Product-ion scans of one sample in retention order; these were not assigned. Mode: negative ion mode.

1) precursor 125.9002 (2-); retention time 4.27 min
125.900 100
103.820 1
64.255 1
140.746 1
65.219 1
139.385 1
74.888 1
97.355 1
74.631 1
130.548 1
74.442 1
58.367 1
68.612 1
57.717 1

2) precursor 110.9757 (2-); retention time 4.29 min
110.976 100
79.957 9
95.952 1
80.965 1

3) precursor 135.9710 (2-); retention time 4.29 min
135.971 100
80.965 6
105.960 2
109.942 2

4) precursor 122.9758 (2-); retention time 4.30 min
122.976 100
79.957 52
94.981 45
64.970 1

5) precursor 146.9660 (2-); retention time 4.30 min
61.988 100
146.966 2

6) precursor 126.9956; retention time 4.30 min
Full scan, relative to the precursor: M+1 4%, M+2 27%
126.996 100
118.079 1

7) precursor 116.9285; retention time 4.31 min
116.929 100
99.926 11

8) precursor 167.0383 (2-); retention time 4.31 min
167.038 100
79.957 13
108.997 6
91.633 1
96.960 1
128.857 1
80.965 1
96.865 1
144.119 1
111.108 1
135.134 1
94.981 1
83.626 1
164.100 1

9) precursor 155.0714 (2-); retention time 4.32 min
111.082 100
96.960 85
155.071 53
129.092 25
83.050 18
131.201 11
111.325 11
79.966 11
69.204 11
80.965 10
95.050 10
64.242 10
58.171 10
137.910 10

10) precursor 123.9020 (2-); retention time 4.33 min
123.902 100
91.633 1
95.984 1
72.744 1
102.227 1
85.552 1
95.976 1
74.414 1
79.957 1
90.113 1
99.264 1
68.880 1
59.205 1
75.031 1

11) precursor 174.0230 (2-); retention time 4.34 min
174.023 100
79.957 12
106.981 12
80.965 6
66.035 2
171.346 2
194.259 2
111.892 2
194.128 2
84.793 1
124.652 1
57.072 1
86.022 1
103.435 1

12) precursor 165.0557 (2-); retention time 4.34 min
165.056 100
149.010 45
137.024 43
136.017 20
93.035 17
92.027 12
80.965 4
121.029 3
79.957 2
74.990 2

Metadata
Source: Mus musculus
MS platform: Thermo Exactive Plus Orbitrap
Sample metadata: method: HILIC, negative mode; treatment: cystine starvation plus LPS; time: 9 h; material: bone marrow-derived macrophages; genotype: wild type; chromatography: HILIC; XBridge BEH Amide (150 x 2.1mm, 2.5um)
Project: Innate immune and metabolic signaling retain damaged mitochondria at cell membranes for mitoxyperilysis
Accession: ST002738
